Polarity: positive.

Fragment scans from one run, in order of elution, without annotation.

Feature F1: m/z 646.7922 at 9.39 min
175.122/52,
197.079/100,
209.081/48,
241.201/45,
247.161/52,
256.164/43,
271.231/47,
289.081/57,
318.943/50,
358.244/48,
361.232/48,
367.212/72,
466.817/63,
640.796/53

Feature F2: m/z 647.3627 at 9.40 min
139.068/17,
155.068/18,
247.838/22,
351.223/19,
361.231/19,
479.923/19,
552.091/22,
604.478/18,
643.966/18,
644.018/22,
644.415/22,
645.443/25,
645.496/25,
647.359/100

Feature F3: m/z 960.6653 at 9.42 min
186.124/7,
825.808/7,
875.090/7,
901.992/11,
955.641/9,
956.329/8,
956.715/9,
957.448/6,
957.674/13,
957.995/25,
958.326/12,
958.679/14,
959.025/13,
960.662/100

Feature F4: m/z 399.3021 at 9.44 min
85.059/5,
117.967/6,
129.938/5,
139.142/8,
175.134/6,
177.178/6,
228.994/5,
277.135/6,
286.012/5,
336.992/6,
382.404/6,
383.415/11,
397.302/9,
399.305/100

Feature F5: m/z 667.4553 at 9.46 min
117.093/14,
139.071/8,
214.139/8,
279.163/10,
292.877/8,
350.151/8,
353.161/8,
502.410/8,
551.333/8,
663.983/8,
665.422/17,
665.465/32,
665.567/24,
667.452/100

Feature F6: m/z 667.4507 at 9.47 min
108.082/11,
233.175/16,
235.141/13,
244.177/12,
379.242/12,
406.366/13,
524.342/11,
533.810/12,
664.466/17,
665.357/15,
665.436/21,
665.582/32,
665.942/30,
667.453/100

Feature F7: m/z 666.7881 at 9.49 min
87.043/8,
181.081/8,
236.132/8,
273.187/8,
429.130/9,
445.282/8,
447.284/15,
624.032/11,
663.457/21,
664.350/9,
664.443/16,
664.506/13,
664.972/13,
666.783/100

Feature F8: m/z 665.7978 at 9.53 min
175.136/46,
211.109/49,
215.147/67,
217.097/64,
247.829/85,
285.851/52,
379.239/57,
409.275/57,
496.278/51,
548.217/61,
607.395/100,
662.098/54,
663.448/76,
663.555/79

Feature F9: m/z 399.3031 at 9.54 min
117.951/4,
129.087/5,
131.976/4,
133.976/7,
209.952/4,
215.087/4,
225.102/4,
232.993/4,
238.916/4,
245.928/4,
324.242/5,
368.003/8,
397.299/5,
399.309/100

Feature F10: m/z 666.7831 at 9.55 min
108.085/49,
111.109/53,
117.094/49,
175.134/53,
194.111/45,
247.830/42,
267.182/47,
333.223/40,
439.219/40,
496.292/45,
526.857/40,
572.222/42,
664.462/42,
666.776/100

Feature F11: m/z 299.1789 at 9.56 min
132.091/35,
154.020/54,
158.112/28,
177.111/25,
187.124/28,
196.172/34,
197.119/25,
223.911/23,
253.171/28,
283.179/56,
297.108/34,
297.238/100

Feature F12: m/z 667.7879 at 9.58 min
123.036/4,
175.131/6,
214.138/4,
262.202/4,
272.146/3,
325.219/4,
332.208/3,
476.854/3,
614.754/3,
662.219/3,
665.455/4,
665.565/8,
665.800/4,
667.786/100

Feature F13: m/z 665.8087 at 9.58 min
108.084/98,
217.205/50,
223.056/59,
248.902/63,
273.178/54,
306.864/57,
331.733/65,
359.274/54,
369.223/59,
485.191/72,
612.947/80,
662.463/89,
663.444/96,
663.480/100

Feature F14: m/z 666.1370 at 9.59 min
138.113/53,
235.161/50,
327.070/60,
497.296/56,
545.376/61,
598.119/48,
613.438/52,
643.141/53,
656.155/45,
663.120/45,
663.465/100,
663.841/50,
664.461/45,
666.137/85

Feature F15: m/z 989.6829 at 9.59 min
117.089/14,
181.046/10,
331.211/11,
335.178/9,
544.227/9,
583.389/12,
630.986/10,
855.978/12,
885.618/9,
907.653/10,
970.997/9,
986.677/14,
987.060/10,
989.689/100

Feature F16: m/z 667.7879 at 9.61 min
157.106/5,
215.141/4,
247.833/4,
263.119/4,
273.167/6,
313.198/4,
487.742/4,
641.068/6,
641.430/5,
664.441/5,
665.354/7,
665.394/4,
665.768/4,
667.787/100

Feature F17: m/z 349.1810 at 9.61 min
97.059/3,
123.085/5,
163.071/4,
216.066/3,
251.135/3,
254.957/3,
258.140/4,
259.036/5,
279.090/3,
284.785/4,
302.116/4,
321.179/3,
347.205/8,
349.185/100

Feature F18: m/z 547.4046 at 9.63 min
113.132/10,
165.043/8,
173.079/7,
193.014/58,
305.139/100,
306.149/14,
313.235/9,
319.139/9,
323.150/20,
324.157/11,
507.155/8,
544.308/10,
545.365/10,
545.401/12

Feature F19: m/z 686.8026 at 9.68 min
166.128/9,
185.119/9,
196.024/7,
298.271/9,
338.698/9,
345.092/9,
372.189/10,
400.926/9,
465.013/9,
521.156/9,
644.090/8,
679.783/9,
685.094/8,
686.803/100

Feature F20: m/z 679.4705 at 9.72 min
115.075/13,
214.139/21,
247.157/18,
247.829/23,
272.181/12,
273.177/11,
331.212/15,
352.850/9,
505.319/10,
676.662/11,
676.789/54,
677.122/100,
677.472/40,
677.782/22

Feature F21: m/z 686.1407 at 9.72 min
117.093/85,
181.083/45,
214.136/86,
217.856/55,
227.806/61,
233.023/43,
261.141/54,
291.218/51,
403.250/65,
661.933/45,
682.796/53,
683.469/65,
683.983/47,
684.470/100

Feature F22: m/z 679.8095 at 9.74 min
115.077/25,
185.112/18,
215.139/13,
227.807/16,
248.162/12,
273.189/14,
302.201/13,
447.285/13,
495.321/17,
496.331/18,
676.784/61,
677.118/100,
677.457/57,
677.790/18

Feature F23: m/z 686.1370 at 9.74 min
107.041/29,
117.090/36,
123.038/34,
273.187/47,
309.277/40,
325.216/31,
399.211/28,
431.181/31,
437.284/29,
597.204/30,
683.450/58,
684.185/30,
684.468/59,
686.129/100

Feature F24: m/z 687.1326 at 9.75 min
117.090/8,
175.135/5,
248.166/6,
344.898/8,
403.251/4,
466.781/5,
495.326/4,
683.994/5,
684.449/5,
685.040/4,
685.356/7,
685.425/14,
685.465/9,
687.136/100

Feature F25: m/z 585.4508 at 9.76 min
113.061/5,
129.006/5,
212.131/4,
251.138/6,
269.132/5,
274.106/5,
282.273/5,
361.036/5,
557.978/4,
558.014/6,
582.265/5,
583.277/5,
583.375/10,
585.450/100

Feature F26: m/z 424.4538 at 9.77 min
90.985/5,
117.100/6,
155.110/4,
165.049/4,
172.162/4,
179.113/4,
200.204/5,
242.254/4,
246.076/5,
277.147/4,
283.160/5,
305.155/4,
383.962/4,
424.452/100

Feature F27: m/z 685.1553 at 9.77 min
99.073/38,
186.123/55,
197.087/39,
247.836/100,
248.147/40,
267.099/37,
293.693/42,
349.213/42,
641.454/61,
678.771/40,
681.453/54,
681.820/39,
682.245/43,
683.478/75

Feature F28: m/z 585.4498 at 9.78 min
157.082/3,
184.883/3,
243.940/3,
257.258/3,
283.115/4,
341.210/3,
347.997/3,
369.006/3,
529.399/3,
559.023/3,
583.291/4,
583.386/6,
583.435/3,
585.449/100

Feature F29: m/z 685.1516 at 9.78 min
117.092/100,
193.116/33,
206.141/34,
247.831/64,
248.830/31,
357.141/30,
387.237/36,
445.326/30,
604.820/39,
641.436/36,
662.134/55,
681.600/54,
682.997/34,
685.161/31

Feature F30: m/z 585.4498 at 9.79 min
122.068/3,
141.086/3,
197.080/6,
226.983/3,
417.807/3,
461.205/4,
509.405/3,
529.395/3,
558.007/6,
580.063/4,
581.288/3,
583.261/4,
583.331/4,
585.449/100

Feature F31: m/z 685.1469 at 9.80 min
87.044/34,
157.101/34,
247.832/100,
271.142/41,
273.189/65,
313.204/40,
331.263/35,
387.239/38,
505.344/42,
568.336/35,
639.312/54,
650.867/49,
679.539/55,
685.155/55

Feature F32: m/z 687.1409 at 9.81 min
108.086/3,
117.091/4,
215.147/7,
233.174/4,
305.872/4,
409.268/3,
612.412/4,
670.455/4,
684.468/3,
684.953/5,
685.435/10,
685.504/5,
685.558/5,
687.135/100

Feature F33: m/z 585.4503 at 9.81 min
80.949/3,
205.982/2,
206.030/2,
269.129/3,
303.076/3,
325.091/2,
349.966/3,
361.187/2,
369.225/2,
482.887/3,
558.009/3,
559.245/2,
582.994/2,
585.448/100

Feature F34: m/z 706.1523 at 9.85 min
185.117/11,
247.826/12,
252.826/11,
258.172/11,
271.114/11,
277.172/11,
603.821/12,
620.388/11,
686.693/11,
687.146/17,
687.788/11,
703.481/19,
703.830/10,
706.144/100

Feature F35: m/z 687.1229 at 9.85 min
81.067/25,
91.055/30,
117.090/43,
137.111/25,
157.106/25,
189.112/24,
233.171/51,
247.836/30,
365.172/35,
409.264/43,
612.913/25,
621.402/26,
684.456/63,
685.437/100

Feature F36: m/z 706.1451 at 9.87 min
100.085/17,
115.077/12,
181.079/9,
185.110/10,
185.127/14,
186.124/9,
214.136/12,
266.034/10,
503.211/10,
650.068/9,
703.534/9,
704.418/9,
704.490/13,
706.152/100

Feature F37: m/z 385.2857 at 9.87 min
123.039/9,
138.063/4,
142.947/8,
147.127/6,
197.075/12,
211.211/6,
251.158/5,
253.098/4,
266.136/5,
303.300/5,
383.129/4,
383.207/5,
383.272/15,
385.289/100

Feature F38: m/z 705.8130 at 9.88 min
111.079/8,
190.896/12,
214.133/9,
215.170/8,
280.263/10,
344.217/8,
381.180/9,
404.249/8,
556.001/8,
626.394/9,
702.484/8,
703.431/12,
703.503/16,
705.809/100

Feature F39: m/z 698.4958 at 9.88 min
175.134/16,
196.083/14,
247.154/12,
272.179/13,
279.147/11,
305.860/11,
467.151/11,
687.413/11,
695.378/12,
695.460/14,
696.130/88,
696.467/100,
696.579/16,
696.807/41

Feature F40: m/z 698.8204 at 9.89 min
81.031/17,
175.133/15,
195.806/10,
215.143/20,
247.163/20,
247.828/19,
255.151/11,
564.368/13,
695.570/12,
696.128/83,
696.468/100,
696.799/56,
697.001/13,
697.134/34

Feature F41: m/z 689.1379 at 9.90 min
115.067/6,
244.165/7,
389.250/5,
448.293/5,
590.238/4,
621.148/4,
685.443/6,
686.205/4,
686.438/11,
686.733/8,
686.799/100,
687.132/72,
687.474/69,
687.553/6

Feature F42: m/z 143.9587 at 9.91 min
115.966/4,
116.971/4,
121.965/100,
131.961/21,
131.983/8

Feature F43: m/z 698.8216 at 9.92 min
215.146/35,
247.157/21,
266.846/17,
272.183/19,
305.198/19,
350.904/15,
497.334/15,
563.359/15,
604.415/15,
670.465/12,
696.134/89,
696.468/100,
696.797/47,
697.145/18

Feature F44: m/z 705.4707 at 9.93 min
108.086/42,
217.108/29,
233.177/47,
311.141/30,
350.223/42,
376.255/30,
561.371/44,
701.959/52,
702.031/35,
702.226/30,
702.487/34,
703.439/35,
703.477/29,
705.477/100

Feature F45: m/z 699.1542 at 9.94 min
185.116/23,
247.828/20,
389.244/14,
446.275/14,
447.303/20,
525.352/15,
574.393/17,
695.485/26,
695.971/14,
696.136/75,
696.472/100,
696.801/83,
697.129/14,
697.474/45

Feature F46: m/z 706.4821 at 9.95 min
117.089/5,
137.108/7,
173.077/5,
186.122/4,
215.180/4,
273.710/5,
283.731/4,
305.864/9,
349.215/3,
487.353/3,
648.854/3,
703.976/5,
704.496/5,
706.485/100

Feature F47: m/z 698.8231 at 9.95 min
247.156/10,
306.211/12,
344.901/10,
429.257/9,
516.337/13,
612.880/12,
680.805/13,
695.971/10,
696.135/100,
696.356/10,
696.471/49,
696.693/12,
696.810/32,
697.135/26

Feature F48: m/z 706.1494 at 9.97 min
99.083/4,
359.036/3,
359.234/3,
368.240/4,
371.750/4,
557.403/3,
672.158/4,
700.988/4,
703.006/3,
703.494/7,
703.982/7,
704.470/8,
704.507/15,
706.150/100

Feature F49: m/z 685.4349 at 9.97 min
117.092/5,
175.133/5,
196.104/5,
244.158/4,
295.852/5,
302.714/5,
308.159/8,
329.180/4,
380.262/8,
385.212/6,
681.956/6,
682.118/7,
683.459/7,
685.438/100

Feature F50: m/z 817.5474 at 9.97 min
113.069/7,
179.994/10,
187.021/7,
224.170/10,
251.152/7,
309.289/9,
322.218/10,
447.303/7,
583.875/8,
773.471/10,
813.572/7,
815.556/16,
815.920/8,
817.552/100

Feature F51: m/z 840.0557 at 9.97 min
173.074/41,
233.174/15,
309.291/13,
525.351/15,
545.361/14,
760.527/17,
761.890/17,
823.411/15,
837.048/15,
837.090/23,
837.240/26,
838.077/17,
838.491/19,
840.067/100

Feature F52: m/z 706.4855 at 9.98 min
175.134/4,
437.787/4,
496.836/3,
503.319/5,
505.325/4,
537.328/3,
544.457/4,
641.445/4,
703.467/6,
703.546/4,
703.970/6,
704.497/5,
704.855/5,
706.481/100

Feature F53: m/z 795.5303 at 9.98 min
143.030/9,
267.046/10,
417.756/9,
440.298/11,
513.341/10,
532.678/12,
554.855/10,
752.167/11,
779.538/10,
785.441/10,
791.621/10,
792.575/11,
793.061/11,
795.535/100

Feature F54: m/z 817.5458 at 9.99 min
89.058/10,
151.099/11,
209.016/10,
224.103/10,
233.174/10,
267.173/10,
295.132/11,
491.266/11,
738.497/13,
750.963/11,
807.060/12,
814.571/12,
815.588/13,
817.549/100

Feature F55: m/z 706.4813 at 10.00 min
87.048/3,
186.134/3,
195.807/3,
203.049/3,
247.834/3,
331.210/3,
422.288/3,
438.290/3,
467.819/3,
670.465/3,
699.481/3,
703.532/4,
704.510/4,
706.482/100

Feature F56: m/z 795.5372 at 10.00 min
195.102/10,
285.279/12,
309.285/14,
322.218/10,
371.233/10,
474.328/11,
656.927/10,
670.308/11,
731.069/12,
757.506/13,
792.545/20,
792.941/11,
793.546/25,
795.531/100

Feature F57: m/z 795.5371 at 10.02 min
113.096/8,
197.110/9,
311.105/9,
333.019/8,
336.730/11,
353.226/8,
423.230/8,
452.275/8,
455.315/9,
514.401/8,
663.476/9,
793.548/16,
793.856/10,
795.536/100

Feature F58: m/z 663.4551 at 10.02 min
251.050/5,
307.110/5,
327.079/11,
328.077/10,
383.138/26,
439.201/28,
440.213/14,
495.265/42,
496.267/16,
551.324/26,
552.340/7,
607.397/31,
608.399/7,
663.456/100

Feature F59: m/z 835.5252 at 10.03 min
172.891/4,
173.078/100,
287.122/4,
293.194/5,
309.272/5,
483.061/5,
524.348/4,
554.375/4,
601.510/5,
670.444/4,
751.505/7,
752.520/12,
796.792/5,
797.039/4

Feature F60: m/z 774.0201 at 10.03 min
113.071/19,
179.006/14,
208.115/14,
309.284/28,
311.296/19,
495.259/17,
551.329/13,
744.507/14,
770.232/13,
770.657/27,
771.554/15,
771.679/18,
771.774/13,
774.021/100

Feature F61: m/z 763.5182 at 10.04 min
98.069/4,
101.070/100,
102.081/4,
309.270/6,
438.281/5,
663.431/4,
676.441/5,
706.154/11,
706.472/10,
706.815/11,
760.517/34,
761.001/23,
761.517/13,
761.568/4

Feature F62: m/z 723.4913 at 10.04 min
383.142/5,
439.198/6,
495.267/11,
496.269/4,
551.331/13,
552.330/3,
607.389/9,
608.391/3,
663.453/12,
664.462/5,
685.436/100,
686.441/34,
687.438/4

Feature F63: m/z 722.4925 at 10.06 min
327.077/3,
383.139/5,
439.198/7,
495.266/15,
496.268/4,
551.334/11,
552.331/3,
607.393/7,
608.390/4,
663.455/25,
664.461/10,
685.436/100,
686.438/30,
718.998/2

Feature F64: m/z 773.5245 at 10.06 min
109.077/19,
110.079/24,
111.065/11,
164.991/11,
194.996/9,
309.276/11,
663.445/8,
664.451/12,
697.831/9,
769.530/10,
770.329/9,
770.679/14,
771.046/10,
773.527/100

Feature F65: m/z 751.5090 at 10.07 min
87.051/17,
175.130/6,
240.130/6,
302.211/7,
309.280/10,
663.452/12,
685.440/14,
691.906/6,
748.982/6,
749.038/10,
749.097/9,
749.513/25,
749.854/22,
751.505/100

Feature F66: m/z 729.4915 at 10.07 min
685.437/100,
686.438/52,
687.442/17,
725.503/2,
725.822/2,
726.161/3,
729.495/6

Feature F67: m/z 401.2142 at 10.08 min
190.913/7,
191.957/7,
197.081/8,
225.913/9,
249.936/6,
270.015/7,
278.078/10,
325.146/15,
330.943/7,
344.665/7,
352.682/29,
353.183/21,
353.680/26,
399.306/100

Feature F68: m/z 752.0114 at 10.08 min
87.053/12,
283.260/7,
309.279/13,
466.809/11,
545.891/9,
663.459/10,
716.170/9,
749.029/7,
749.517/35,
749.840/29,
750.026/9,
750.174/19,
750.488/10,
752.012/100

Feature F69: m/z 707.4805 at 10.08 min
175.134/17,
206.140/17,
213.122/15,
257.164/18,
267.177/26,
313.195/22,
439.220/16,
643.281/14,
654.866/17,
663.451/25,
705.460/30,
705.508/20,
705.810/18,
707.482/100

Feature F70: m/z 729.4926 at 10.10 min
309.279/2,
685.436/100,
686.441/60,
687.444/13,
688.447/2,
725.492/3,
725.831/6,
726.186/3,
726.489/5,
729.492/15

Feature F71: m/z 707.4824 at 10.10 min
115.073/7,
175.128/14,
186.127/7,
253.844/7,
495.262/7,
551.330/8,
583.381/7,
669.440/7,
677.884/7,
698.932/8,
704.844/10,
705.498/7,
705.831/9,
707.482/100

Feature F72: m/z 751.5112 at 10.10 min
83.088/8,
87.056/11,
96.034/8,
203.093/8,
663.456/19,
677.427/7,
715.960/8,
720.484/8,
738.492/8,
749.040/11,
749.526/12,
749.829/11,
749.868/20,
751.509/100

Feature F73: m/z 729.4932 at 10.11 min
309.284/3,
685.436/100,
686.440/74,
687.441/17,
688.440/2,
706.488/3,
707.159/3,
725.483/3,
725.831/14,
726.160/14,
726.506/8,
726.834/5,
727.504/4,
729.493/32

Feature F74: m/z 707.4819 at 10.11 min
258.168/8,
293.207/6,
309.286/9,
415.205/6,
451.281/7,
493.329/7,
603.417/7,
686.372/6,
690.726/7,
704.483/9,
704.999/9,
705.497/19,
705.810/9,
707.486/100

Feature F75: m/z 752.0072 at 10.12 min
123.041/8,
163.075/9,
305.872/9,
309.282/8,
687.095/10,
696.117/9,
717.489/9,
749.029/9,
749.550/17,
749.847/17,
750.014/10,
750.163/17,
750.422/11,
752.005/100

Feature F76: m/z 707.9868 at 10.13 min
81.030/3,
117.094/4,
200.124/3,
247.837/3,
545.102/3,
704.488/5,
705.024/4,
705.157/3,
705.490/8,
705.815/7,
706.148/80,
706.346/3,
706.484/100,
707.983/36

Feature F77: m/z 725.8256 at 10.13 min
175.139/6,
551.328/9,
552.326/8,
607.394/9,
663.444/12,
664.457/6,
685.439/100,
685.521/6,
686.438/39,
687.449/16,
706.491/7,
724.013/6,
724.272/7,
725.835/28

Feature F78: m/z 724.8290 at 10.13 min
309.277/4,
496.334/5,
551.334/5,
554.880/5,
607.382/6,
663.458/6,
664.366/4,
664.451/6,
685.436/100,
686.438/51,
694.467/4,
706.819/6,
721.500/11,
724.820/14

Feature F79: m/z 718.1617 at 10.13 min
306.198/10,
391.244/14,
438.288/12,
524.343/10,
532.403/12,
554.371/14,
650.454/10,
663.462/23,
701.056/12,
715.482/65,
715.603/16,
715.812/91,
716.148/55,
716.482/100

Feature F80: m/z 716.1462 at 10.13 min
115.074/24,
117.120/24,
273.190/49,
350.225/23,
429.282/30,
437.770/25,
532.362/26,
583.374/25,
611.974/21,
612.404/23,
688.445/21,
691.144/24,
714.495/45,
716.154/100

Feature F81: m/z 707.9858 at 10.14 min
81.031/3,
117.093/4,
229.146/3,
235.158/3,
273.187/3,
306.210/3,
309.282/4,
672.487/3,
679.451/3,
704.702/4,
705.812/3,
706.149/66,
706.483/100,
707.986/45

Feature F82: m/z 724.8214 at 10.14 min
305.870/14,
310.289/10,
383.150/9,
409.266/9,
439.191/9,
495.269/10,
551.335/18,
663.470/9,
685.434/100,
686.437/38,
686.504/9,
687.437/12,
697.951/8,
724.823/21

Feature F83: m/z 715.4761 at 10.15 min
101.095/11,
175.129/13,
237.824/10,
243.156/11,
252.155/11,
281.267/10,
281.715/10,
345.987/13,
542.045/10,
612.416/10,
685.459/10,
712.004/11,
713.328/10,
715.479/100

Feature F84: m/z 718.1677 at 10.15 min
101.101/12,
115.073/8,
228.814/10,
247.827/12,
255.120/9,
551.336/10,
714.548/11,
715.305/9,
715.479/100,
715.808/88,
715.871/9,
715.976/13,
716.151/53,
716.486/62

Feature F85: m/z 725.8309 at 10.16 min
117.091/5,
310.281/5,
495.257/5,
551.311/5,
663.448/8,
685.439/95,
686.438/50,
687.444/13,
707.134/6,
723.474/7,
723.999/15,
724.169/7,
724.244/29,
725.833/100

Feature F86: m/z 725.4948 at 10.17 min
322.223/6,
408.277/6,
525.430/6,
545.348/7,
551.330/11,
663.453/11,
665.452/6,
685.435/67,
686.437/19,
687.442/11,
700.805/6,
718.504/6,
720.295/6,
725.495/100

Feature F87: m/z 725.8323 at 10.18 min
123.048/5,
157.103/5,
227.807/6,
380.772/6,
428.280/5,
685.046/5,
685.434/57,
686.443/30,
706.485/5,
721.297/4,
723.991/7,
724.195/7,
724.252/15,
725.832/100

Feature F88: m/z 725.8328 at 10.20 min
117.091/6,
186.124/10,
235.161/5,
267.178/7,
423.296/5,
561.361/5,
607.377/5,
685.434/38,
686.438/17,
723.500/17,
723.995/18,
724.180/6,
724.248/14,
725.830/100

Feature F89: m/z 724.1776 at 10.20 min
216.151/19,
247.168/22,
251.094/19,
271.833/19,
438.292/26,
533.349/19,
551.324/25,
685.436/100,
686.442/47,
699.353/21,
720.816/25,
720.947/22,
721.479/48,
724.169/26

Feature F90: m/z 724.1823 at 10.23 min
244.162/21,
307.954/20,
321.026/20,
466.288/19,
548.361/21,
663.466/36,
670.449/24,
685.442/100,
686.437/29,
687.455/21,
716.051/21,
716.225/23,
720.415/21,
722.013/27

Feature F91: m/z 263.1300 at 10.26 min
116.972/7,
193.052/7,
210.880/7,
220.110/8,
222.984/7,
230.877/7,
234.858/5,
234.908/7,
261.133/100
